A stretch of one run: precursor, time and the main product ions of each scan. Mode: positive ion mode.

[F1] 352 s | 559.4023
149.0558:197 177.1280:302 276.1403:210 291.1897:999 292.1904:381 293.2052:526 294.2154:263 302.1780:223 345.2042:250 557.3881:191

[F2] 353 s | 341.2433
138.0879:604 152.0644:376 157.0808:237 163.0744:297 175.1635:227 214.1365:227 269.1451:257 296.2918:999 315.3002:237 339.1751:237

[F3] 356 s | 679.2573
236.0110:63 320.1443:63 334.1754:65 335.2182:180 337.1033:639 338.1043:259 339.1066:153 365.1364:999 366.1358:177 367.1422:136

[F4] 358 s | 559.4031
97.0637:99 149.0955:69 209.1213:63 291.1922:999 292.1975:96 293.2042:190 345.1976:74 368.2160:76 503.3390:72 505.3559:63

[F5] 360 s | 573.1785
108.0883:50 143.1082:67 159.1139:80 209.1519:127 227.1631:65 291.1905:177 303.1875:62 361.1959:58 570.3478:47 573.1700:999

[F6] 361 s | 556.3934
105.0711:79 109.0619:101 125.0954:131 143.1053:84 227.1756:71 228.1620:71 243.1573:122 291.1919:999 521.3469:90 556.3882:165

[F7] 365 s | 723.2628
105.0323:49 193.1071:42 362.1262:44 365.1319:82 381.1084:999 382.1135:228 383.1107:155 383.2242:47 384.1146:56 419.7104:44

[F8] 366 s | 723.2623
177.1096:79 209.1587:75 278.1794:75 365.1339:102 366.1481:75 366.1778:75 380.1443:111 381.1087:999 382.1129:229 383.1029:111

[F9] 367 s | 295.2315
121.1001:178 125.0564:148 133.0999:175 147.1169:240 151.1115:264 179.1388:169 241.1906:166 249.2195:230 277.2144:999 278.2195:215

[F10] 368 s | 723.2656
92.0664:35 151.1067:36 219.1313:35 331.2602:35 362.1182:39 365.1357:77 381.1083:999 382.1115:218 383.1047:103 453.0583:39

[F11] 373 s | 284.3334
95.0860:45 111.1145:38 149.1369:41 155.1450:65 197.1492:38 237.2211:211 238.2234:39 249.2204:61 267.2278:54 284.3297:999

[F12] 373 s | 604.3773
101.0589:371 160.1311:403 211.0924:435 274.1814:387 305.2095:451 307.2228:999 311.1409:371 335.1184:725 337.2353:451 506.2982:580

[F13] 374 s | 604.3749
251.1733:86 307.2217:96 321.2345:96 331.2173:102 335.1257:371 507.2831:96 589.4237:93 602.3464:96 602.4490:86 604.3677:999

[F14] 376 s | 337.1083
109.0972:65 257.0980:127 291.1215:83 295.1654:192 316.1395:76 321.2416:90 321.2801:67 335.1209:79 335.2114:125 337.1041:999

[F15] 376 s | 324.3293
95.0831:500 109.1007:535 159.1138:464 181.1579:452 203.1725:380 268.2715:428 273.2254:416 275.1500:511 285.2824:999 286.2810:380

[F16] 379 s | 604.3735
109.0702:68 141.1203:74 187.1527:71 217.1873:71 306.2088:71 309.2452:96 385.2892:133 506.2920:120 590.4517:77 604.3655:999

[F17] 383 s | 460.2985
139.1153:57 145.1041:75 177.1160:60 195.1189:237 209.1097:60 257.2490:87 315.1813:57 363.3100:999 364.3129:209 380.3351:87

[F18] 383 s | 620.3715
107.0839:787 127.0698:726 146.0901:787 205.0870:726 319.2364:696 321.2231:999 341.2083:787 359.1770:756 522.2884:999 523.2894:968

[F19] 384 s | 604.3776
101.0574:999 124.1243:348 126.0990:333 146.0925:348 210.0048:363 241.1424:363 312.2114:333 385.2949:439 465.2507:454 506.2918:545

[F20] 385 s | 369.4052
95.0838:50 113.9638:46 117.0556:46 184.1053:46 239.2412:71 268.2621:52 296.2577:67 324.3254:999 325.3248:200 367.1484:79

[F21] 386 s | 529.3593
146.0851:381 217.1139:428 248.1012:396 370.2382:428 387.2522:698 397.2766:650 413.2666:999 414.2679:428 471.3098:698 527.3315:856

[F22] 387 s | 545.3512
247.2044:140 317.1666:114 329.2129:180 343.2249:324 344.2259:114 429.2567:134 529.3738:274 530.3839:167 543.3295:254 545.3467:999

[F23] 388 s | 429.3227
99.0541:302 173.1275:447 183.1032:368 195.0929:316 203.1867:316 213.1715:394 219.2050:316 304.1180:316 324.3244:999 413.3178:394

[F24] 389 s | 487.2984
121.0974:108 133.0852:167 177.1139:216 213.2187:130 239.1500:187 257.2430:123 329.2097:233 407.3342:999 408.3388:206 485.2831:373

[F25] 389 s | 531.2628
209.1615:58 265.1415:65 319.2308:58 413.2617:169 427.2988:60 451.3063:65 452.3985:79 471.3059:67 529.3471:590 531.2565:999

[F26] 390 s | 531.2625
142.9371:94 143.0827:53 413.2721:69 414.2641:54 427.2917:96 452.3976:61 453.3984:60 471.3065:90 529.3467:403 531.2556:999

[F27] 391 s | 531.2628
142.9401:25 319.2236:21 369.2390:29 370.2429:34 413.2636:46 451.3600:22 452.3852:39 471.3054:48 529.3478:180 531.2564:999

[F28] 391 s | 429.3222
136.1183:88 298.2778:56 324.3158:60 329.2112:68 369.2939:62 387.2087:111 391.0806:58 415.3184:73 427.2850:77 429.3178:999

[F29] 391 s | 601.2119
124.0800:303 142.1022:281 277.1159:303 307.2162:359 319.2291:808 320.2260:371 473.3454:999 474.3488:314 475.3496:337 531.2565:326

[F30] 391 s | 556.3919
109.0984:75 143.1037:85 221.1550:117 429.3172:288 430.3189:294 473.3422:999 474.3516:439 475.3519:102 539.3502:77 556.3848:170

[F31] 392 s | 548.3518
283.1741:104 451.3601:988 452.3653:252 468.3867:999 469.3898:347 470.3945:125 473.3435:170 506.3000:89 545.3425:168 546.3472:159

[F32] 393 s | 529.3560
257.2477:137 283.1664:126 301.1671:107 370.2426:103 413.2636:151 451.3590:490 453.3009:101 471.3033:120 527.3292:267 529.3484:999

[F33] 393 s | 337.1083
125.0673:70 133.0069:72 179.1801:101 196.0206:57 273.2238:57 301.2534:67 319.1414:62 334.9603:60 335.2644:88 337.1036:999

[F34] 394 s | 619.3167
151.0382:34 239.0848:51 265.0979:49 275.2000:54 319.2215:119 320.2222:38 321.2394:63 499.3604:222 515.3496:34 619.3081:999

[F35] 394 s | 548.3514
177.1177:153 329.2027:210 429.2623:167 451.3599:860 452.3627:252 468.3883:999 469.3881:249 473.3438:167 545.3431:476 546.3427:245

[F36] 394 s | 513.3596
99.0415:129 117.0879:89 177.1132:96 221.1470:77 397.2696:72 495.3859:119 496.3907:96 511.3380:168 511.3813:94 513.3535:999

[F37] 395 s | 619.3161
142.9365:41 195.0595:40 239.0869:47 283.1129:26 319.2251:47 499.3604:140 500.3672:53 539.3605:25 540.4426:38 619.3108:999

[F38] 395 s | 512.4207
97.1010:363 133.0862:376 177.1142:363 249.1799:389 327.1991:389 397.2721:662 398.2494:428 406.2361:415 495.3882:999 512.4190:506

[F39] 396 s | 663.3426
195.0582:41 239.0860:31 265.1068:33 295.2265:28 543.3831:235 544.3901:66 559.3716:39 561.4033:31 563.4028:38 663.3342:999

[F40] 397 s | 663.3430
239.0880:32 265.1035:32 543.3837:229 544.3898:63 561.3987:42 562.3990:38 563.4044:30 583.4313:55 584.3802:29 663.3348:999

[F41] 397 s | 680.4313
337.1029:89 351.2462:60 365.1352:114 583.4382:209 584.4711:70 600.4662:999 601.4705:296 602.4693:57 603.4619:54 605.4156:97

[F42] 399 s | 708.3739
239.0882:178 265.1757:144 353.1416:123 365.1365:113 515.3505:113 587.4130:616 588.4231:219 589.4166:144 627.4722:475 708.3663:999

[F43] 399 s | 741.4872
178.9624:39 233.0679:39 357.2317:41 523.3685:39 627.4716:76 644.4918:999 645.4975:278 646.4971:74 649.4482:702 732.2584:39

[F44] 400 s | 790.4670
123.1209:31 154.0168:29 277.0947:36 509.9222:32 675.4665:105 689.5157:70 693.4765:999 694.4792:416 695.4894:90 742.4192:36

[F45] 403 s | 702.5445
192.9467:68 208.1335:73 302.2453:73 344.2155:81 373.2347:81 467.2902:71 685.5065:228 686.5098:174 691.5595:68 702.5361:999

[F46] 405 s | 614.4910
243.1533:73 306.1298:95 309.1824:89 359.2994:84 410.2368:67 415.2531:197 597.4542:478 598.4579:119 599.4627:86 614.4830:999

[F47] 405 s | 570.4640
105.0682:235 133.0851:394 153.0878:212 265.1628:206 352.2773:170 371.2257:376 537.3431:217 553.4319:999 554.4302:253 568.4190:288

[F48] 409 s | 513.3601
105.0344:51 125.0964:37 177.0907:212 377.1869:49 397.2628:103 399.2861:100 455.3141:85 457.3226:49 511.3357:38 513.3534:999

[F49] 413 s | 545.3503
123.0401:181 149.0555:95 217.1178:101 243.1675:137 286.1885:230 329.2107:156 330.2096:83 387.2487:88 429.2567:101 545.3423:999

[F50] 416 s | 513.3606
107.0860:296 147.1166:271 264.1616:296 264.2392:284 371.2540:457 395.2494:345 397.2687:567 439.2822:284 453.2843:481 511.3372:999

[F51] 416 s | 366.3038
149.1319:397 162.1400:412 190.1620:365 236.1303:380 253.1880:412 267.1916:571 324.3203:380 331.2527:999 332.2631:587 349.2709:412

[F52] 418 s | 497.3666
267.1594:105 268.1683:84 273.1793:121 285.1740:140 303.1843:130 353.7679:56 371.2982:73 421.3447:65 495.3436:201 497.3597:999

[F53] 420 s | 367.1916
285.1341:88 303.1431:137 321.1546:180 323.1550:101 326.1603:84 339.1649:191 344.1724:94 364.2803:105 365.1347:999 365.2647:148

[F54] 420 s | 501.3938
115.0531:66 209.1528:66 273.1781:999 274.1815:260 294.7058:71 481.3184:77 495.6916:80 498.3155:103 498.3615:420 499.3705:294

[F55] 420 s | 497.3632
267.1602:159 273.1804:370 275.7097:146 285.1700:227 286.1799:104 303.1887:133 304.1847:146 380.3004:126 495.3440:285 497.3594:999

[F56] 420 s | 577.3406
267.1616:166 285.1725:303 303.1831:220 304.1846:158 495.3673:390 496.3788:178 513.3750:207 575.2969:149 575.4089:187 577.3346:999

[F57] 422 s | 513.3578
208.0873:55 247.1971:55 248.2077:55 296.2231:55 371.2523:75 397.2704:110 455.3115:62 495.3305:75 511.3368:246 513.3524:999

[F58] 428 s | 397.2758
95.0877:134 107.0700:508 112.0869:152 135.1111:164 187.0258:257 199.1514:175 244.0469:134 247.1346:129 303.2842:999 395.3669:134

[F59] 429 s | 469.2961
165.1282:84 173.1064:84 177.1106:95 208.1792:84 285.1796:84 313.2144:102 314.1676:84 427.2108:394 428.2090:130 469.2917:999

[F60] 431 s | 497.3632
115.9633:75 129.0541:86 144.1118:79 202.1506:83 237.2233:79 241.1144:83 283.1673:101 371.2548:79 452.3557:119 497.3567:999

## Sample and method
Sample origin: Homo sapiens
Acquired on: maXis
This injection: material: skin swab
Data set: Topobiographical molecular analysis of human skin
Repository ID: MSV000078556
